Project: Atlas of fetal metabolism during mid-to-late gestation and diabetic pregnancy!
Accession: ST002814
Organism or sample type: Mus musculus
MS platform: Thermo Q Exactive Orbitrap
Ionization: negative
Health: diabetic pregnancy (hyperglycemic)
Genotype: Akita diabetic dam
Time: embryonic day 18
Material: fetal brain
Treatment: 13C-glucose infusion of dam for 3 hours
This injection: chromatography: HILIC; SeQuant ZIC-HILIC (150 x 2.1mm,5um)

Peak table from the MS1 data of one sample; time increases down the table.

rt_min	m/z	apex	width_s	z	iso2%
20.49	194.9630	1.6e4	156	-	-
20.49	260.9225	1.3e4	153	-	-
20.49	410.8337	1.2e4	167	-	-
20.54	266.9282	2.2e4	160	-	-
20.54	288.8856	1.3e4	160	-	-
20.61	118.9499	1.5e4	177	-	-
20.61	171.9586	1.3e4	201	-	-
20.66	342.8712	1.2e4	149	-	-
20.72	294.9103	3.9e4	163	-	-
20.84	134.9839	6.3e4	167	-	-
20.84	183.0301	4.7e4	38	-	-
20.84	234.9436	3.4e4	160	-	-
20.95	334.8938	1.5e4	176	-	-
20.95	123.9448	1.4e4	35	-	-
21.01	376.8589	3.2e4	173	-	-
21.01	198.9481	1.8e4	163	-	-
21.01	300.9155	1.4e4	153	-	-
21.01	256.9148	1.3e4	170	-	-
21.07	182.9371	7.7e4	21	-	-
21.07	329.9231	2.6e4	187	-	-
21.13	232.9483	2.0e4	156	-	-
21.13	254.9297	1.8e4	156	-	-
21.13	316.8913	1.3e4	173	-	-
21.13	165.9418	1.2e4	156	-	-
21.13	352.8928	1.2e4	153	-	-
21.19	173.9686	1.4e4	163	-	-
21.24	184.9303	2.2e4	52	-	-
21.24	103.9973	1.3e4	211	-	-
21.30	182.9870	6.9e4	62	-	-
21.30	184.9321	2.5e4	83	-	-
21.30	182.9783	2.3e4	35	-	-
21.30	182.9439	2.2e4	28	-	-
21.30	94.9685	1.7e4	77	-	-
21.36	200.9560	5.6e4	163	-	-
21.36	251.9461	2.6e4	177	-	-
21.36	276.9003	1.8e4	177	-	-
21.42	436.8241	1.2e4	73	-	-
21.48	154.9582	5.8e4	187	-	-
21.48	332.8949	3.8e4	180	-	-
21.48	370.8914	1.3e4	146	-	-
21.53	192.9744	1.6e4	153	-	-
21.59	254.9180	1.5e5	173	-	-
21.59	176.9405	2.3e4	160	-	-
21.65	194.9510	1.2e5	163	-	-
21.65	178.9741	2.4e4	170	-	-
21.65	300.9032	1.5e4	149	-	-
21.70	250.9466	2.3e5	177	-	-
21.70	354.8771	5.8e4	173	-	-
21.70	94.9686	1.6e4	72	-	-
21.70	166.0603	1.4e4	180	-	-
21.76	182.9371	8.1e4	31	-	-
21.76	255.9175	1.8e4	163	-	-
21.76	234.9315	1.6e4	176	-	-
21.76	315.8841	1.6e4	173	-	-
21.76	142.9615	1.5e4	167	-	-
21.76	150.9365	1.2e4	156	-	-
21.82	183.0296	5.2e4	35	-	-
21.82	252.9427	2.4e4	156	-	-
21.82	78.9575	1.7e4	229	-	-
21.82	182.9785	1.3e4	35	-	-
21.88	182.8980	6.2e4	24	-	-
21.88	372.8749	1.9e4	163	-	-
21.88	292.9152	1.9e4	139	-	-
21.88	276.9248	1.6e4	153	-	-
21.93	182.9425	1.4e4	45	-	-
21.93	328.8866	1.4e4	153	-	-
21.99	184.9290	1.4e4	34	-	-
21.99	96.9585	1.2e4	267	-	-
21.99	447.9940	1.2e4	180	-	-
22.05	154.9706	3.7e4	163	-	-
22.16	182.9957	2.4e4	24	-	-
22.16	185.0281	1.7e4	42	-	-
22.16	288.0692	1.6e4	187	-	-
22.22	152.9819	2.4e4	156	-	-
22.22	388.8521	1.7e4	177	-	-
22.22	115.0497	1.2e4	267	-	-
22.29	168.9596	3.9e4	156	-	-
22.29	133.0167	1.4e4	208	-	-
22.29	123.9448	1.3e4	76	-	-
22.34	296.8812	1.6e4	215	-	-
22.34	312.9090	1.5e4	146	-	-
22.34	268.9192	1.2e4	149	-	-
22.40	182.9375	6.3e4	21	-	-
22.40	176.9344	4.8e4	166	-	-
22.40	212.9491	1.9e4	156	-	-
22.45	148.9602	3.0e4	153	-	-
22.51	74.9923	6.8e4	201	-	-
22.51	132.9827	1.8e4	149	-	-
22.51	168.9472	1.2e4	156	-	-
22.63	90.9698	2.2e5	204	-	-
22.63	156.9415	2.0e5	160	-	-
22.63	140.9640	1.2e5	167	1	-
22.63	246.9287	5.9e4	163	1	-
22.63	134.9595	5.0e4	184	-	-
22.63	114.9500	4.3e4	180	-	-
22.63	243.9794	3.7e4	352	-	-
22.63	125.0340	2.9e4	138	-	-
22.63	158.9744	2.5e4	160	-	-
22.63	188.9531	2.1e4	132	-	-
22.63	256.8896	2.1e4	121	-	-
22.63	134.0343	1.8e4	106	-	-
22.63	214.9324	1.8e4	153	-	-
22.63	110.0343	1.7e4	141	-	-
22.63	190.9174	1.5e4	153	-	-
22.63	152.0449	1.5e4	96	-	-
22.63	140.0449	1.3e4	100	-	-
22.63	124.0388	1.3e4	201	-	-
22.63	139.0497	1.2e4	131	-	-
22.68	222.9138	1.2e5	159	-	-
22.68	184.9663	1.1e5	197	-	-
22.68	180.9567	9.3e4	163	1	-
22.68	140.9765	8.6e4	187	-	-
22.68	109.0391	5.9e4	110	-	-
22.68	83.0235	4.4e4	93	-	-
22.68	136.0500	3.5e4	110	-	-
22.68	262.9067	3.0e4	152	-	-
22.68	268.0701	2.6e4	149	-	-
22.68	328.8772	2.4e4	174	-	-
22.68	122.0343	2.3e4	96	-	-
22.68	148.0500	2.2e4	79	-	-
22.68	113.0340	2.2e4	138	-	-
22.68	306.8961	2.1e4	160	-	-
22.68	305.9930	2.0e4	145	-	-
22.68	312.9005	2.0e4	156	-	-
22.68	107.0235	1.8e4	69	-	-
22.68	97.0392	1.7e4	145	-	-
22.68	290.0157	1.6e4	135	-	-
22.68	95.0235	1.6e4	135	-	-
22.68	238.9474	1.5e4	149	-	-
22.68	108.0187	1.5e4	83	-	-
22.68	206.9361	1.4e4	156	-	-
22.68	99.0184	1.4e4	114	-	-
22.68	82.0283	1.3e4	183	-	-
22.68	124.0500	1.3e4	93	-	-
22.68	164.0451	1.2e4	93	-	-
22.68	112.9344	1.2e4	180	-	-
22.68	284.0475	1.2e4	149	-	-
22.74	122.9659	2.1e5	187	-	-
22.74	188.9378	1.6e5	183	-	-
22.74	228.9308	1.2e5	173	-	-
22.74	106.0394	7.7e4	124	-	-
22.74	206.9484	7.1e4	180	-	-
22.74	166.9558	6.7e4	187	-	-
22.74	162.9588	4.4e4	52	-	-
22.74	294.9022	3.8e4	173	-	-
22.74	377.9813	2.3e4	30	-	-
22.74	132.0551	1.7e4	110	-	-
22.74	163.0609	1.4e4	173	-	-
22.74	272.9210	1.3e4	37	-	-
22.74	355.9995	1.2e4	82	-	-
22.74	350.8684	1.2e4	31	-	-
22.80	290.0281	5.1e4	138	-	-
22.80	312.0099	5.0e4	61	-	-
22.80	182.9298	4.0e4	41	-	-
22.80	117.9270	3.1e4	24	-	-
22.80	182.9980	2.4e4	51	-	-
22.80	316.0433	1.6e4	44	-	-
22.80	156.9534	1.4e4	37	-	-
22.80	114.9325	1.4e4	24	-	-
22.85	325.1828	2.2e5	24	1	6
22.85	328.9236	1.8e5	190	-	-
22.85	232.9234	1.3e5	27	-	-
22.85	314.8847	8.5e4	183	-	-
22.85	182.9373	8.0e4	30	-	-
22.85	339.1982	7.3e4	20	1	-
22.85	235.1201	5.4e4	24	-	-
22.85	134.9714	4.1e4	44	-	-
22.85	336.8667	2.9e4	194	-	-
22.85	272.0177	2.9e4	79	-	-
22.85	221.1534	2.4e4	20	-	-
22.85	330.9202	1.8e4	183	-	-
22.85	234.9203	1.5e4	23	-	-
22.85	498.8259	1.4e4	27	-	-
22.85	436.8247	1.4e4	24	-	-
22.91	406.9005	1.5e5	30	1	14
22.91	154.9457	1.4e5	27	-	-
22.91	173.9560	1.1e5	27	1	-
22.91	297.1517	9.7e4	20	1	-
22.91	174.9532	7.5e4	27	-	-
22.91	183.0301	5.8e4	20	-	-
22.91	392.8616	4.3e4	30	1	-
22.91	265.1468	3.8e4	20	-	-
22.91	414.8434	3.7e4	27	-	-
22.91	318.9031	3.3e4	17	-	-
22.91	292.1908	3.2e4	20	-	-
22.91	485.1318	2.8e4	20	-	-
22.91	182.9451	2.7e4	48	-	-
22.91	310.9008	2.3e4	23	-	-
22.91	185.0281	2.0e4	20	-	-
22.91	428.8713	2.0e4	13	-	-
22.91	276.1956	1.9e4	17	-	-
22.91	484.8771	1.9e4	49	-	-
22.91	233.9229	1.8e4	27	-	-
22.91	148.9509	1.5e4	20	-	-
22.91	430.8696	1.4e4	17	-	-
22.96	490.8717	1.1e5	20	-	-
22.96	492.8690	9.9e4	20	-	-
22.96	189.1301	7.4e4	20	-	-
22.96	182.8979	7.2e4	23	-	-
22.96	488.8748	6.1e4	20	-	-
22.96	272.8822	4.0e4	27	-	-
22.96	195.9043	3.9e4	27	-	-
22.96	494.8658	3.8e4	20	-	-
22.96	208.9333	3.6e4	23	-	-
22.96	499.1472	3.1e4	17	-	-
22.96	184.9510	2.7e4	148	-	-
22.96	94.9889	2.7e4	142	-	-
22.96	207.0106	2.5e4	20	-	-
22.96	316.9058	2.3e4	17	-	-
22.96	264.1594	2.1e4	30	-	-
22.96	361.2585	1.8e4	23	-	-
22.96	236.1644	1.8e4	23	-	-
22.96	94.9756	1.7e4	41	-	-
22.96	388.8899	1.6e4	30	-	-
22.96	107.0347	1.4e4	110	-	-
22.96	299.2578	1.3e4	20	-	-
22.96	278.1860	1.2e4	17	-	-
22.96	172.9812	1.2e4	23	-	-
22.96	234.1486	1.2e4	17	-	-
23.02	235.1803	9.6e4	23	1	-
23.02	182.9544	8.5e4	207	-	-
23.02	235.9523	5.7e4	37	-	-
23.02	226.1798	3.6e4	48	-	-
23.02	194.9386	3.0e4	44	-	-
23.02	247.1804	2.8e4	20	-	-
23.02	184.8942	2.3e4	23	-	-
23.02	105.9343	2.1e4	37	-	-
23.02	133.0641	2.0e4	27	-	-
23.02	160.0750	2.0e4	27	-	-
23.02	248.1645	1.9e4	20	-	-
23.02	195.1013	1.7e4	23	-	-
23.02	210.9301	1.6e4	24	-	-
23.02	175.0232	1.4e4	84	-	-
23.02	329.2867	1.4e4	35	-	-
23.02	313.9297	1.3e4	31	-	-
23.02	166.0455	1.3e4	61	-	-
23.02	336.3256	1.2e4	24	-	-
23.07	114.9346	5.4e4	151	-	-
23.07	248.9721	5.1e4	17	-	-
23.07	205.1583	4.0e4	27	-	-
23.07	233.1897	2.9e4	17	-	-
23.07	358.8788	2.7e4	121	-	-
23.07	116.9328	2.4e4	122	-	-
23.07	158.9101	2.3e4	24	-	-
23.07	123.9004	2.1e4	59	-	-
23.07	160.9099	2.1e4	35	-	-
23.07	167.1174	1.9e4	34	-	-
23.07	219.1385	1.3e4	259	-	-
23.13	191.0181	7.9e4	52	1	20
23.13	343.0619	3.5e4	63	-	-
23.13	163.1111	2.7e4	14	-	-
23.13	510.8733	1.2e4	49	-	-
23.18	411.0879	6.3e4	60	1	-
23.18	182.9795	2.2e4	71	-	-
23.18	88.9864	1.2e4	72	-	-
23.18	224.9292	1.2e4	77	-	-
23.25	184.9318	3.7e4	112	-	-
23.25	120.0438	2.2e4	38	-	-
23.31	182.9872	8.8e4	28	-	-
23.31	94.9688	2.8e4	70	-	-
23.36	139.0053	3.9e4	235	-	-
23.43	96.9832	2.3e4	167	-	-
23.43	126.9033	1.2e4	71	-	-
23.48	306.0752	2.1e4	140	-	-
23.48	94.9758	1.5e4	137	-	-
23.54	182.9889	1.0e5	54	-	-
23.54	182.9380	7.9e4	14	-	-
23.54	182.8961	7.1e4	32	-	-
23.54	336.8970	7.1e4	168	1	-
23.54	182.9279	2.6e4	22	-	-
23.54	200.9103	1.5e4	112	-	-
23.54	320.0607	1.2e4	86	-	-
23.61	398.0192	2.2e4	108	-	-
23.61	132.0286	1.3e4	256	-	-
23.67	184.9365	6.3e4	122	-	-
23.67	184.9862	3.7e4	91	-	-
23.67	166.0755	2.4e4	120	-	-
23.67	79.9554	2.4e4	69	-	-
23.73	183.0303	4.9e4	18	-	-
23.73	124.0057	3.0e4	115	-	-
23.73	167.0521	1.6e4	74	-	-
23.73	109.9403	1.5e4	125	-	-
23.73	141.9361	1.4e4	126	-	-
23.73	215.0660	1.2e4	228	-	-
23.78	396.0239	4.5e4	130	-	-
23.78	186.9320	2.5e4	125	-	-
23.78	185.0282	1.8e4	29	-	-
23.85	139.9364	4.8e4	126	-	-
23.85	165.9957	1.9e4	50	-	-
23.91	182.9292	3.1e4	25	-	-
23.91	335.9006	2.1e4	114	-	-
23.91	374.0421	1.2e4	116	-	-
23.97	440.8702	2.0e4	130	1	-
23.97	167.0520	1.8e4	65	-	-
23.97	166.0601	1.5e4	57	-	-
23.97	77.0129	1.3e4	67	-	-
24.03	183.0270	8.0e4	40	-	-
24.03	185.0258	2.8e4	76	-	-
24.03	94.9688	2.7e4	29	-	-
24.03	95.0033	2.1e4	146	-	-
24.03	136.9407	1.3e4	115	-	-
24.09	166.0290	2.5e4	111	-	-
24.09	182.9418	1.4e4	95	-	-
24.09	83.0235	1.3e4	29	-	-
24.15	182.9552	9.3e4	263	-	-
24.15	184.9511	2.9e4	138	-	-
24.21	183.0295	7.9e4	25	-	-
24.21	380.9038	3.5e4	159	-	-
24.21	302.9267	2.6e4	183	-	-
24.21	260.9168	1.6e4	155	-	-
24.33	94.9692	2.8e4	33	-	-
24.33	135.0282	1.2e4	287	-	-
24.39	182.8960	8.3e4	36	-	-
24.39	424.9106	1.2e4	158	-	-
24.45	184.8923	2.6e4	44	-	-
24.45	94.9542	2.0e4	47	-	-
24.45	301.9303	1.6e4	166	-	-
24.51	379.9072	1.9e4	151	-	-
24.57	182.9297	3.5e4	22	-	-
24.57	184.9843	1.7e4	22	-	-
24.57	77.0129	1.6e4	36	-	-
24.63	169.1217	1.2e4	144	-	-
24.69	94.9821	1.4e4	40	-	-
24.75	182.9908	1.0e5	129	-	-
24.75	184.9880	3.7e4	80	-	-
24.75	182.9793	3.4e4	51	-	-
24.75	166.0767	2.4e4	54	-	-
24.81	183.0272	8.9e4	44	-	-
24.81	166.1091	1.8e4	139	-	-
24.81	169.0855	1.6e4	228	-	-
24.87	184.9511	3.1e4	104	-	-
24.94	77.0128	1.5e4	33	-	-
24.99	166.0450	1.6e4	83	-	-
25.05	241.9637	2.2e4	158	-	-
25.12	182.8971	6.9e4	43	-	-
25.12	184.8929	2.2e4	57	-	-
25.12	182.9400	1.9e4	40	-	-
25.24	182.9293	4.2e4	46	-	-
25.24	166.0600	1.7e4	43	-	-
25.42	184.9849	3.1e4	65	-	-
25.47	182.9870	1.0e5	85	-	-
25.47	182.9976	3.9e4	36	-	-
25.47	184.9323	3.9e4	136	-	-
25.47	167.0521	1.7e4	54	-	-
25.47	184.9932	1.2e4	43	-	-
25.53	166.0645	1.8e4	290	-	-
25.59	182.9360	1.2e5	79	-	-
25.65	166.0449	1.6e4	25	-	-
25.71	185.0265	2.9e4	53	-	-
25.71	166.0597	1.6e4	36	-	-
25.77	167.0520	2.1e4	18	-	-
26.01	183.0288	8.9e4	64	-	-
26.07	166.0456	1.7e4	50	-	-
26.18	182.9360	1.1e5	56	-	-
26.18	167.0521	1.8e4	32	-	-
26.24	184.9514	2.9e4	57	-	-
26.30	182.9546	9.5e4	257	-	-
26.30	182.8974	8.5e4	71	-	-
26.30	184.8933	2.8e4	71	-	-
26.30	165.9955	2.1e4	25	-	-
26.30	106.0394	1.9e4	78	-	-
26.30	166.0460	1.7e4	28	-	-
26.36	141.0540	1.2e4	190	-	-
26.42	182.9391	3.2e4	39	-	-
26.42	166.0598	1.9e4	49	-	-
26.54	166.1107	1.8e4	39	-	-
26.59	167.0520	1.5e4	14	-	-
26.59	94.9695	1.3e4	60	-	-
26.59	169.0855	1.3e4	56	-	-
26.65	94.9914	2.5e4	42	-	-
26.71	182.9794	4.0e4	32	-	-
26.71	185.0264	3.0e4	84	-	-
26.77	166.0600	1.8e4	25	-	-
26.83	182.9817	1.9e4	28	-	-
26.89	184.9516	2.9e4	53	-	-
26.95	182.9299	3.9e4	77	-	-
27.06	184.9879	3.6e4	66	-	-
27.06	166.0595	1.9e4	24	-	-
27.06	167.0521	1.7e4	25	-	-
27.12	184.9514	2.9e4	73	-	-
27.29	167.0521	2.1e4	17	-	-
27.29	166.0452	2.0e4	59	-	-
27.35	182.9376	9.9e4	38	-	-
27.35	94.9913	2.0e4	28	-	-
27.47	166.0644	1.9e4	24	-	-
27.52	167.0520	1.9e4	14	-	-
27.58	184.9853	3.3e4	21	-	-
